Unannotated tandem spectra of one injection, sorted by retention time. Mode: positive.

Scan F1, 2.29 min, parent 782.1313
144.0807 / 100; 145.0877 / 19; 161.1093 / 32; 622.0233 / 25; 623.0275 / 5

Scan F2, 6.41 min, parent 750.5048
95.0591 / 5; 112.0870 / 6; 123.0454 / 4; 318.2943 / 4; 319.2907 / 3; 336.3003 / 100; 337.3076 / 25; 338.3024 / 4; 358.2880 / 4; 437.1951 / 25; 438.1955 / 7

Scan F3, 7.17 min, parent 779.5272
149.0265 / 5; 166.0538 / 100; 167.0567 / 7; 168.0508 / 3; 280.2654 / 5; 326.2699 / 96; 327.2732 / 19; 328.2757 / 3; 372.2588 / 7; 390.2682 / 62; 391.2724 / 13; 392.2694 / 4; 394.1998 / 5; 412.2502 / 3; 777.4443 / 2

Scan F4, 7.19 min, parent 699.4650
126.0225 / 100; 127.0245 / 4; 128.0182 / 4; 225.2224 / 11; 226.2280 / 2; 350.2369 / 32; 351.2408 / 7

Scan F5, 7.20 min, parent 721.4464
123.0394 / 2; 148.0043 / 89; 149.0053 / 3; 150.0029 / 4; 291.0174 / 3; 372.2195 / 100; 373.2230 / 21; 374.2155 / 8; 394.2012 / 3; 497.2255 / 2; 498.2263 / 3; 515.2333 / 8; 516.2319 / 3; 517.2333 / 5

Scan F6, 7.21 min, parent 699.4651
95.0846 / 4; 108.0126 / 3; 126.0222 / 100; 127.0247 / 4; 128.0190 / 8; 225.2219 / 14; 350.2367 / 25; 351.2422 / 10; 352.2354 / 2

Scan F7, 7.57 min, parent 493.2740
123.0426 / 5; 179.1055 / 4; 181.0431 / 4; 183.0626 / 4; 192.0116 / 6; 206.0281 / 31; 209.0771 / 5; 210.0231 / 16; 221.0415 / 5; 223.0532 / 56; 224.0537 / 12; 234.0234 / 7; 251.0518 / 6; 252.0323 / 37; 253.0386 / 5; 261.1503 / 4; 269.0604 / 100; 270.0634 / 17; 271.0532 / 5; 432.2733 / 4; 491.2647 / 4

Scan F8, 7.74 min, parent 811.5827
136.0762 / 36; 137.0790 / 3; 165.0554 / 20; 182.0820 / 100; 183.0853 / 10; 360.2921 / 3; 406.2963 / 24; 407.3003 / 6

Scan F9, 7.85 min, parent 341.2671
97.0661 / 6; 100.0766 / 100; 101.0609 / 14; 101.0798 / 6; 109.1008 / 7; 118.0854 / 5; 137.0980 / 6; 209.0775 / 5; 341.2676 / 33

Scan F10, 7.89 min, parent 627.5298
90.0553 / 100; 95.0817 / 8; 97.0658 / 6; 123.0394 / 10; 137.0583 / 7; 139.0737 / 10; 181.0851 / 8; 197.0789 / 7; 209.0830 / 6; 225.2211 / 20; 237.1162 / 6; 263.1256 / 6; 313.1299 / 6; 314.2702 / 33; 315.2730 / 19; 323.1403 / 6; 324.1526 / 6; 327.1447 / 6; 358.2255 / 8; 359.2357 / 6; 624.0450 / 6; 625.0334 / 6

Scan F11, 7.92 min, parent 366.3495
123.0416 / 8; 125.1075 / 100; 126.1120 / 7; 242.2475 / 6; 296.2983 / 58; 297.2995 / 27; 366.3485 / 44

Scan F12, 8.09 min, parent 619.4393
97.0644 / 1; 181.0839 / 1; 251.1300 / 1; 287.9452 / 1; 309.9506 / 1; 325.1623 / 1; 331.9520 / 1; 393.9714 / 1; 394.9639 / 1; 413.9778 / 1; 415.9727 / 2; 455.9803 / 1; 475.9878 / 2; 477.9882 / 5; 540.0057 / 8; 541.0117 / 2; 558.0164 / 3; 559.0247 / 1; 619.4389 / 100

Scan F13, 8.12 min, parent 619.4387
147.0768 / 1; 269.9374 / 1; 288.9339 / 1; 289.9422 / 1; 309.9504 / 1; 329.1624 / 1; 331.9572 / 1; 351.9617 / 1; 353.9583 / 1; 393.9701 / 2; 413.9788 / 2; 415.9706 / 2; 455.9885 / 3; 475.9905 / 1; 477.9899 / 4; 478.9858 / 1; 540.0073 / 11; 541.0094 / 1; 558.0184 / 4; 619.4396 / 100

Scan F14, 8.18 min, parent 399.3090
116.0716 / 10; 117.0741 / 1; 123.0430 / 1; 123.0787 / 1; 137.0582 / 1; 209.0778 / 1; 237.1112 / 1; 285.1368 / 1; 309.1331 / 1; 340.2821 / 2; 362.2657 / 1; 396.2364 / 1; 399.3082 / 100

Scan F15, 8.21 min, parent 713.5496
104.0530 / 3; 116.0709 / 73; 117.0739 / 5; 133.0312 / 2; 150.0589 / 16; 294.2805 / 4; 326.2712 / 3; 340.2858 / 100; 341.2887 / 21; 342.2914 / 3; 374.2738 / 5; 378.2409 / 2

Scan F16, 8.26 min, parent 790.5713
227.0790 / 3; 362.2658 / 19; 363.2697 / 6; 364.2824 / 3; 451.2933 / 100; 452.2967 / 29; 453.2987 / 5

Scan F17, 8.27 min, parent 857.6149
130.0654 / 4; 146.0601 / 2; 159.0923 / 36; 160.0956 / 4; 187.0873 / 3; 188.0714 / 80; 189.0748 / 10; 205.0980 / 100; 206.1015 / 13; 383.3066 / 14; 384.3095 / 4; 411.3002 / 4; 429.3120 / 36; 430.3158 / 10

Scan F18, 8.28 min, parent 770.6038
118.0863 / 3; 130.0655 / 5; 146.0605 / 4; 159.0924 / 40; 160.0954 / 4; 187.0881 / 3; 188.0712 / 91; 189.0745 / 12; 205.0980 / 100; 206.1007 / 12; 383.3057 / 14; 384.3088 / 4; 411.3004 / 4; 429.3127 / 30; 430.3158 / 10

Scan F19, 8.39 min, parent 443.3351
121.0618 / 3; 123.0435 / 3; 209.0788 / 4; 237.1107 / 4; 237.1440 / 4; 441.3174 / 4; 443.3336 / 100

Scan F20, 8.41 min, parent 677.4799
123.0414 / 3; 195.1012 / 2; 197.0802 / 1; 239.0893 / 2; 249.1087 / 1; 263.1246 / 1; 295.1584 / 1; 419.3190 / 1; 677.4810 / 100

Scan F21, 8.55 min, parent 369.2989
144.0806 / 35; 183.0670 / 3; 237.1117 / 4; 367.2144 / 3; 369.2979 / 100

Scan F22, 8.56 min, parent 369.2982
123.0425 / 7; 129.0580 / 2; 135.1171 / 2; 144.0818 / 19; 209.0788 / 3; 237.1096 / 3; 367.1758 / 4; 367.2043 / 4; 369.2980 / 100

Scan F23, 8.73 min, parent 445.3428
97.0657 / 4; 102.0565 / 9; 123.0412 / 5; 136.0792 / 6; 146.0591 / 7; 162.0543 / 4; 164.0717 / 5; 203.1169 / 12; 204.1022 / 100; 205.1082 / 16; 220.1414 / 5; 221.1294 / 22; 222.1329 / 4; 223.1083 / 4; 242.2467 / 7; 268.2664 / 4; 427.3285 / 4; 443.3358 / 92; 445.3404 / 25

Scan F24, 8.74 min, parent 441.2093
123.0405 / 47; 123.0814 / 17; 137.0584 / 25; 163.0714 / 20; 197.0802 / 17; 203.1196 / 100; 204.1005 / 68; 220.1451 / 40; 237.1112 / 22; 251.1258 / 22; 311.1472 / 25; 427.3277 / 19; 439.3013 / 20

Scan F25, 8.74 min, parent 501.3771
123.0406 / 6; 181.0817 / 4; 255.1249 / 4; 501.3774 / 100

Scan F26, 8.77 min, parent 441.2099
95.0855 / 38; 111.0826 / 30; 123.0419 / 100; 123.0815 / 56; 165.0469 / 47; 181.0836 / 34; 197.0802 / 44; 203.1173 / 85; 209.0786 / 43; 220.1447 / 60; 221.1149 / 35; 237.1117 / 71; 353.1933 / 30; 439.2299 / 31

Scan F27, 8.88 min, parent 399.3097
111.0819 / 5; 121.0618 / 5; 121.0993 / 6; 123.0396 / 22; 123.0811 / 5; 209.0795 / 7; 251.1256 / 5; 399.3098 / 100

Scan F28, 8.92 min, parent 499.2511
97.1002 / 28; 121.0623 / 27; 123.0435 / 100; 123.1128 / 29; 137.0582 / 43; 177.0937 / 27; 179.0695 / 73; 181.0858 / 79; 195.1002 / 67; 211.0976 / 42; 221.1141 / 32; 235.1364 / 45; 237.1093 / 45; 351.1783 / 27; 497.2915 / 31; 499.2498 / 41

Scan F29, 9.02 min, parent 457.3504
123.0423 / 15; 177.0920 / 4; 193.0856 / 4; 209.0796 / 5; 223.0950 / 5; 251.1247 / 5; 253.1395 / 5; 267.1273 / 4; 455.2299 / 4; 457.3512 / 100

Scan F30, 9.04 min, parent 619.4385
123.0461 / 3; 137.0579 / 8; 195.1078 / 4; 211.0934 / 3; 237.1062 / 4; 253.1432 / 4; 269.9399 / 5; 271.1151 / 3; 289.9469 / 4; 293.1377 / 4; 309.1666 / 4; 330.1659 / 4; 331.9528 / 4; 332.9956 / 3; 351.9617 / 4; 371.9760 / 3; 393.9692 / 9; 395.9669 / 4; 413.9725 / 7; 415.9718 / 7; 455.9904 / 9; 475.9943 / 13; 477.9890 / 19; 540.0064 / 46; 541.0048 / 6; 558.0165 / 14; 617.4263 / 8; 619.4390 / 100

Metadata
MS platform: maXis
Study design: Crude synthetic mixtures of N-acyl amides, made with fatty acids of different chain lengths and unsaturation, were analysed by LC-MS/MS. The spectra serve as reference standards for reverse metabolomics searches of public datasets. There is no biological comparison.
Sample: method: LC-MS/MS positive mode, maXis Q-ToF; run type: standard; material: synthetic N-acyl amide mixture from C15:0 fatty acid
Study: Synthetic mixtures of acyl amides
MassIVE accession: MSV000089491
